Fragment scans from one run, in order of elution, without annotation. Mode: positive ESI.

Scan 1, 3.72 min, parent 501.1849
strong (>30%): 486.2450 441.1478 427.7886 420.7299 361.1627 277.1418 271.2103 238.1652 177.1093 159.0875 146.9942 122.0331
medium (5-30%): 429.2511 425.1255 416.4627 393.2717 271.1611 234.1132 207.0829 165.0181 143.0828 131.0697

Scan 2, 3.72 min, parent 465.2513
strong (>30%): 465.2463 463.2616 463.2345 447.2903 447.2386 446.2849 429.2343 422.1312 380.3013 333.0561 321.1286 309.1701 290.6950 271.2030 254.1984 253.1949 211.1464 210.1145 209.7635 159.1126 138.8158 136.9906

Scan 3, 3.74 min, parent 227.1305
strong (>30%): 209.1662 209.1186
medium (5-30%): 225.1105 218.1026 216.0501 207.1258 205.1172 202.0477 194.0909 187.9982 186.1011 185.0546 165.0896 163.1127 155.8262 151.0708 150.0233 149.1300 143.9936 133.1053 129.9942 115.0481

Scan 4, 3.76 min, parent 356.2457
strong (>30%): 356.2426
medium (5-30%): 326.0976 313.8909 287.1368 268.1626 259.1680 258.1063 216.9051 195.1385 184.0758 179.0504 164.0199 162.0227 156.0349 139.0410 131.1608 125.0969 116.0175 109.1051 98.9846 93.0722
weak (<5%): 161.0287

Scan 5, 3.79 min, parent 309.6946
strong (>30%): 309.6947 308.1638 302.1729 301.6920 300.6889 296.0328 293.2082 293.1713 281.1116 276.2082 258.1758 252.0948 221.1705 211.2041 211.1665 184.1433 165.1191 162.0218 125.0633 91.9085
medium (5-30%): 266.1572 250.1678

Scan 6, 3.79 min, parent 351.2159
strong (>30%): 351.2137 349.1981
medium (5-30%): 349.1685 346.9633 335.2096 335.1768 317.2104 312.0917 271.1512 259.2834 243.1353 242.1002 241.1567 237.1037 213.0447 204.1037 186.9654 157.0009 133.1029 125.0568 108.0868 82.0729

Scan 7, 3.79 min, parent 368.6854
strong (>30%): 368.6805 366.2271 366.1378 359.6815 351.2152 350.0060 331.2280 324.1169 312.1338 309.1000 299.2155 279.1863 259.1648 258.1182 221.1403 218.9646 209.1125 184.0768 165.1407 130.8259 120.0799 98.9905

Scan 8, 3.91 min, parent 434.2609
strong (>30%): 434.2616 432.2505 422.8795 418.2717 413.2076 397.1327 361.2721 359.1381 319.1556 315.2426 289.9386 280.1447 271.1544 233.0667 217.0867 178.1330 155.1163 155.0963 151.1123 133.0868 129.0722 95.0893

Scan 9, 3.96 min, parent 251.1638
strong (>30%): 251.1612
medium (5-30%): 249.1447 249.1113 233.1526 228.9832 208.1495 197.2057 195.1263 194.1241 189.1678 176.0752 175.1126 171.1195 165.0589 143.0732 133.0983 125.0947 123.1193 99.9890
weak (<5%): 246.1269 218.0908 168.9992

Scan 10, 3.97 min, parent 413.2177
strong (>30%): 413.2165
medium (5-30%): 411.3474 411.2423 411.1684 399.2297 395.2466 375.2572 335.1986 301.1483 290.0946 276.2049 269.1396 228.0776 227.0599 225.0934 223.0979 196.9962 191.1575 161.0615 127.1127 121.1026 101.0605

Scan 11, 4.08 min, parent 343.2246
strong (>30%): 343.2214 310.0733 309.2224 298.1114 287.1800 285.1332 284.2568 262.1432 258.0510 233.1548 198.1542 163.0713 155.1475 153.1743 152.1465 147.0751 141.0971 137.0627 122.0528 122.0374 107.0856 98.9331

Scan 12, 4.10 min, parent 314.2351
strong (>30%): 314.2315
medium (5-30%): 312.2166 275.1013 269.1298 257.8880 255.1583 251.1824 232.8997 229.9509 212.2024 209.1067 198.1881 181.1200 173.0776 171.1377 169.0587 147.0520 135.0386 122.9714 107.0506 105.0345 80.8872

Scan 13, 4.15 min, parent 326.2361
strong (>30%): 326.2341 267.1568
medium (5-30%): 324.1955 310.1190 296.0945 293.1738 290.1794 285.2751 285.0863 283.2646 268.1617 249.1176 200.1539 197.0995 193.0221 189.0693 177.0748 160.9706 152.0312 137.1363 109.1009 88.9356

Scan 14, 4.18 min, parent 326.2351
strong (>30%): 310.2241 310.1295 306.2166 299.1259 293.1703 285.2821 284.0924 269.1656 268.1805 267.8938 267.2627 267.1584 223.1544 221.1581 193.1548 153.0980 147.1196 145.1085 141.0664 120.0297 95.0855
medium (5-30%): 229.1971

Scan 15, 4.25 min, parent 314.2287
strong (>30%): 314.2310 295.1333 278.2194 277.2220 255.1596 229.1006 210.8543 187.0061 155.1040 153.0266 77.0079
medium (5-30%): 312.1549 295.2239 295.1944 285.1366 257.1727 197.1190 169.1208 149.0595 123.1192 121.0347 109.0655

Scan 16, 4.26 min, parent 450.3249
strong (>30%): 448.3176 438.3866 433.2597 431.2671 430.2998 423.8050 414.3058 391.1707 351.2170 313.0945 305.8163 285.8158 272.1024 264.0930 251.9905 223.0949 204.1805 190.0831 173.1273 171.1195 151.1050 135.1126

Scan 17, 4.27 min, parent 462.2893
strong (>30%): 460.2640 459.1613 448.3028 430.2941 412.2818 390.1677 349.1947 337.2494 302.1694 298.1767 243.1852 243.1356 241.1612 217.1417 211.1463 209.8297 177.1675 134.1174
medium (5-30%): 289.1850 193.1216 180.9436 139.0151

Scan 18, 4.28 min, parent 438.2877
strong (>30%): 438.2869
medium (5-30%): 436.2718 436.2342 435.2654 428.7523 362.1202 357.4356 344.7021 288.9061 275.2003 275.1674 259.1713 251.0658 250.0766 238.2113 223.1515 222.1240 214.1171 168.0459 133.1053 119.0829 93.0703

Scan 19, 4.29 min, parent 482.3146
strong (>30%): 482.3087 480.3229 480.2537 468.3241 466.3190 430.2970 412.2844 388.3578 171.1206
medium (5-30%): 448.3016 391.2221 341.1604 337.2447 325.1675 263.0721 223.0653 217.0986 209.1384 159.1176 157.1045 131.0924 91.0577

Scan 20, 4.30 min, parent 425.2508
strong (>30%): 425.2527 423.2376 423.2007 405.1926 323.1789 268.1219 161.0994
medium (5-30%): 408.2268 399.3570 387.2173 379.2463 368.1400 363.2079 334.8199 333.1687 280.1748 279.9184 227.1649 207.0972 151.0708 144.0915 135.0870

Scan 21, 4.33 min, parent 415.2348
strong (>30%): 415.2335 412.2941
medium (5-30%): 413.3068 413.2158 354.1837 350.1288 340.2493 300.2387 293.7874 274.2222 256.2065 255.2168 250.0640 227.1256 213.1144 191.1107 191.0687 163.0706 162.1367 142.9375 125.0991 122.0296

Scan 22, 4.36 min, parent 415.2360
strong (>30%): 415.2336 413.3055
medium (5-30%): 413.2571 412.2899 399.2774 397.0853 396.2744 395.2909 383.9619 345.2675 326.2162 302.1487 297.2482 291.1328 284.1629 236.1944 208.0720 191.0887 181.0534 171.1013 147.1220 122.1122

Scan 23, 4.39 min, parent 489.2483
strong (>30%): 489.2500
medium (5-30%): 437.1584 420.1830 397.2242 355.1104 340.2054 335.1805 330.1641 313.2126 275.2334 272.2076 258.1183 231.1083 227.1258 208.7961 199.0209 178.0986 155.1016 146.0744 125.0947 124.0773 91.9162

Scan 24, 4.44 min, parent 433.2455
strong (>30%): 415.2340 398.2285 397.2273 376.2258 375.2131 374.6639 327.2560 265.1518 245.1398 227.1274 199.1333 173.0044 136.0001 125.1036
medium (5-30%): 407.1982 387.7032 345.1568 250.8925 228.1319 205.1657 203.0674 167.0710

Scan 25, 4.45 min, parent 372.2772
strong (>30%): 372.2743
medium (5-30%): 370.2814 364.8406 353.2378 341.1421 329.1596 324.1922 310.2242 308.1596 281.1217 279.2229 249.1554 235.0306 227.1889 227.0690 220.0910 169.0846 160.1007 151.0415 139.1325 133.0731 127.0724

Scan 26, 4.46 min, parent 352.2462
strong (>30%): 291.1566 218.1791
medium (5-30%): 350.2258 334.1981 333.1978 324.6510 324.1492 324.1205 315.2005 305.7120 305.1520 303.2638 294.1663 293.1704 213.1087 212.0757 211.1406 209.8326 208.2415 204.1493 203.9702 191.0640

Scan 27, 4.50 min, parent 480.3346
strong (>30%): 480.3274 453.2023
medium (5-30%): 478.2550 443.3175 438.6661 425.3213 419.2536 407.2545 379.2775 363.2839 353.0509 335.2498 314.1908 253.1356 193.9911 160.9000 155.0992 149.0984 134.1198 125.0547 114.0938 95.0875

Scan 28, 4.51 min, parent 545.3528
strong (>30%): 527.0270 526.5155 526.2552 521.1953 511.3332 510.0007 509.2518 489.4980 462.2029 399.1742 393.2639 351.0382 331.2173 287.1735 264.1967 229.1430 227.1440 215.0685 151.9748 150.9657 135.0757 109.1010

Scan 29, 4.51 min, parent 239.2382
strong (>30%): 237.1528 237.1174 230.0989 223.1396 219.1385 198.1124 196.0756 193.1881 193.1245 189.9982 183.1025 175.1101 164.1449 163.0798 149.0353
medium (5-30%): 211.0626 108.1158 101.0585

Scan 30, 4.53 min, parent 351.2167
strong (>30%): 351.2156
medium (5-30%): 349.1978 334.9658 328.3695 327.2453 319.1916 319.1631 311.1891 299.7737 293.1876 293.1637 285.1032 267.0673 251.1416 243.0489 239.8976 235.0948 224.1575 220.1325 163.0733 161.0894 123.0840

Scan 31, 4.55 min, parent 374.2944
strong (>30%): 374.2896
medium (5-30%): 372.3791 372.2678 371.2318 359.2100 358.1998 355.2605 340.2238 332.2213 314.0955 305.6702 282.0133 281.1050 267.2656 231.0992 227.0360 223.1455 217.0546 213.1116 203.0989 193.1217 117.0655

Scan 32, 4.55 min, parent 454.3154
strong (>30%): 454.3129
medium (5-30%): 452.2893 452.2603 451.2961 451.2531 439.2956 434.2090 433.4546 414.3737 410.2076 395.2356 392.1082 372.1180 353.2752 343.4138 317.2176 287.1296 239.1767 231.1718 145.0942 144.1095 119.0918

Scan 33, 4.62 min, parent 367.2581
strong (>30%): 367.2578
medium (5-30%): 365.3156 365.2501 365.1846 365.1305 349.6745 349.2169 348.2543 347.2300 342.1092 339.1964 336.1392 331.1916 315.1578 267.1190 217.1219 201.1969 183.0996 157.8823 151.0095 142.0442 109.1029

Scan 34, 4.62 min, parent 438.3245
strong (>30%): 438.3228 436.3091 436.2715 435.2748 435.0155 421.2711 366.2405 363.1317 361.2532 344.1478 319.3903 314.1623 301.1773 233.1152 175.1073 139.1136 133.1029 131.0844 118.0364 95.0893
medium (5-30%): 353.2038 251.1287

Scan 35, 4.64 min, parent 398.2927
strong (>30%): 398.2919
medium (5-30%): 384.3831 380.2390 379.2423 378.2699 372.1409 371.1357 363.1015 355.2199 348.2024 283.1707 268.0175 235.2105 213.1144 209.1153 193.1188 187.0497 185.1357 175.1547 125.0991 123.0397 121.0303

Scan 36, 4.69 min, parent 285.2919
strong (>30%): 285.2896 240.2320
medium (5-30%): 283.1809 283.1127 254.9976 241.2316 239.9500 231.1083 230.1472 226.2181 225.1690 224.1098 191.1212 190.8000 181.1954 162.0912 145.8311 125.0925 121.1027 119.9382 103.1216 84.1119

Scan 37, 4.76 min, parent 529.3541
strong (>30%): 529.3483
medium (5-30%): 527.3326 495.3358 470.2726 459.3063 409.0232 401.0290 392.1515 389.2916 354.1022 342.2342 326.2413 319.9348 257.9455 243.0673 237.2784 207.0427 199.9878 159.0448 133.0869 125.0946 97.1066

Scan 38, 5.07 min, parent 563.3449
strong (>30%): 563.3413
medium (5-30%): 561.4106 561.3384 560.3350 551.7902 543.3473 512.3685 437.8700 423.0229 394.2667 383.2408 359.2174 245.1381 230.1380 219.0706 217.1249 211.1588 195.1013 184.0704 173.0959 168.0820 147.9875

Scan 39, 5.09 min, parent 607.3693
strong (>30%): 607.3669 605.4034
medium (5-30%): 605.3162 604.3221 564.0069 508.9460 475.8650 465.8765 433.8688 427.2369 415.0706 410.2033 404.2155 379.1880 349.1984 317.2032 305.1553 291.2379 282.9463 251.1508 198.1486 143.1065

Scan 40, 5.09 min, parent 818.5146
strong (>30%): 816.4517 802.4966 802.4365 739.0934 654.1859 653.3717 547.9028 517.3265 497.7126 445.9063 445.2677 400.1765 333.2012 329.1810 327.2125 285.1298 263.1720 248.8726 211.0710 171.1407 140.0751 95.0505

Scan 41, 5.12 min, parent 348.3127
strong (>30%): 348.3107 330.2994 305.1517 289.1562 267.1786 248.0036 193.1159 127.1149
medium (5-30%): 346.1554 312.2961 287.2137 287.0248 269.0708 263.8568 251.1949 229.2150 223.9517 211.0941 189.0199 183.0995 135.0084 123.0132

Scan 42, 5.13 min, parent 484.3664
strong (>30%): 484.3617
medium (5-30%): 482.3522 481.3037 478.2643 470.2552 457.1590 415.2246 414.4018 357.1043 341.6860 335.2167 329.2171 315.1860 245.2159 231.0566 175.1547 171.1350 157.0881 147.0785 133.0868 107.0835 103.0407

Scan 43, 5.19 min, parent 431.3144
strong (>30%): 431.3082 363.1623 323.9234 255.2528 254.2487 224.1454 148.9866 133.1029 105.9150
medium (5-30%): 414.3088 388.2165 378.2818 371.2355 299.2189 282.0968 251.1603 171.0570 157.1356 147.1100 144.1010 122.0792 93.0703

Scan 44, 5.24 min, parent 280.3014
strong (>30%): 280.2992 207.0540 163.1518 146.9482
medium (5-30%): 278.2863 265.1871 263.1905 223.9130 221.1905 220.1646 220.0200 218.0348 207.0311 192.9832 189.1403 179.1064 149.0181 133.0500 120.0427 97.0634 87.9735
weak (<5%): 238.7489

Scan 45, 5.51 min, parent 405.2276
strong (>30%): 405.2247 403.2920 403.2279 389.3583 389.0913 385.2108 382.1468 364.1680 359.1985 357.0857 346.2000 337.0970 322.2671 307.1123 287.0250 273.7627 270.2416 239.1028 236.1699 208.0720 183.0000
medium (5-30%): 281.1716

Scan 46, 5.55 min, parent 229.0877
strong (>30%): 229.0865
medium (5-30%): 227.1588 211.0913 209.1614 207.1371 198.1094 183.0646 175.2021 174.1343 170.0538 153.0906 151.0463 151.0291 150.1378 140.9600 131.0832 123.0373 105.0402
weak (<5%): 181.1364 169.1126 155.0618 127.0745

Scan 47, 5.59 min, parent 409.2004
strong (>30%): 409.1998
medium (5-30%): 407.2336 407.2038 395.2949 386.4149 372.7710 362.2111 349.2469 348.1358 327.1875 298.9265 291.0921 277.1815 253.1387 247.2021 245.0447 225.0731 211.1464 191.1438 183.0728 174.1501 157.0833

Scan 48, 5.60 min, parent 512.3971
strong (>30%): 512.3916 510.8697 509.3304 508.7712 500.9994 481.2638 475.3705 475.2968 473.3593 473.2546 427.3071 423.1458 403.3000 349.7939 321.1321 258.2776 199.1765 195.1264 188.8833 159.1126 145.0486 133.0984

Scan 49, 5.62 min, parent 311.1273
strong (>30%): 311.1284
medium (5-30%): 309.1805 309.1525 309.1280 295.2936 293.2039 291.2022 279.0865 273.1852 228.8778 209.0521 175.1442 172.9729 167.1055 163.1062 142.9402 135.0478
weak (<5%): 290.3082

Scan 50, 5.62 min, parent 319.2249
strong (>30%): 319.2225 317.3318 97.1046
medium (5-30%): 317.1698 301.1671 299.2478 271.2102 268.0600 263.2335 258.9438 258.2749 258.1725 257.0897 217.1953 199.0630 165.1586 160.1410 145.0989 122.1034 119.0875 109.0635 98.1271

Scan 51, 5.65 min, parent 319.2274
strong (>30%): 319.2240 317.3210 317.1167 303.1631 289.2342 274.7053 273.1637 264.9119 262.1271 262.0175 260.9491 254.1909 251.2581 246.2361 235.1129 198.1878 181.0828 177.1277
medium (5-30%): 301.2983 301.2396 202.1013

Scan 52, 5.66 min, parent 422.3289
strong (>30%): 422.3246
medium (5-30%): 420.2791 306.2784
weak (<5%): 420.3075 419.0130 417.1046 412.7225 395.1841 383.1474 363.2078 346.8855 321.2939 320.2932 310.7151 214.9895 198.9928 182.1530 172.0893 158.0400 149.0206 144.1010 143.1041

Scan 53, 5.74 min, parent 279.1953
strong (>30%): 279.1957 277.2228 245.2253 236.1638 222.9255 222.0205 221.2173 205.0829 193.1188 185.1276 184.0920 162.0860 149.0230 121.1024 118.9203 104.1182

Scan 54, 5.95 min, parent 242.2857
strong (>30%): 242.2827
medium (5-30%): 236.9073 225.8916 211.1114 201.1347 195.0761 189.2059 130.9647
weak (<5%): 200.0664 199.9960 182.8464

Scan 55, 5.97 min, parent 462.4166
strong (>30%): 462.4172 460.2411 427.2286 425.2482 388.1692 374.0859 360.3270 351.1236 312.3236 282.2738 270.2441 234.0521 225.0461 219.1559 183.1157 175.1231 152.1170 93.0702
medium (5-30%): 434.1377 371.1931 229.7577 102.0974

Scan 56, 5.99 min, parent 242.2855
strong (>30%): 242.2826
medium (5-30%): 227.9634 202.9538 201.9938 199.1219 187.0551 183.1588 171.8831 168.9862 160.0830 157.0782 156.0796 131.0468 126.9781 125.0902 107.0835 102.9882

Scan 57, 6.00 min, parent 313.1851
strong (>30%): 313.1880 311.1992
medium (5-30%): 311.2366 311.1606 310.7711 299.1706 298.1526 296.1731 293.9477 293.2111 283.7772 279.2294 271.2105 253.1575 249.1489 232.1167 220.0791 205.0829 178.0772 149.0570 108.8910 92.0536

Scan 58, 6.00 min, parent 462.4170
strong (>30%): 462.4108
medium (5-30%): 460.2792 459.2763 437.2289 436.0561 412.1726 387.1544 380.2118 367.7046 361.2041 335.0164 331.1880 313.3339 311.1852 293.1668 229.0765 227.2008 179.0638 175.1178 146.0858 133.1029 102.0914

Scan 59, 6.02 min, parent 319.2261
strong (>30%): 319.2236 302.2177 301.2111 255.2294 160.1409
medium (5-30%): 317.2811 317.1974 316.8346 316.3247 210.1526 207.0941 181.1202 163.0375
weak (<5%): 93.0645

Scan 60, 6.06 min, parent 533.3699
strong (>30%): 533.3636
medium (5-30%): 531.3608 531.3210 531.0407 530.3647 530.2889 498.4496 441.2494 440.8648 383.2172 374.7057 355.1476 334.2080 328.6900 328.3221 308.7814 267.1677 233.0726 227.1917 221.8984 208.1178 104.0613

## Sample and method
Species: Homo sapiens
Instrument: maXis
This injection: extract: ethanol-water (1:1); material: skin swab; clinical group: healthy; method: electrospray ionization (positive), C18 reverse phase, maXis Impact
Data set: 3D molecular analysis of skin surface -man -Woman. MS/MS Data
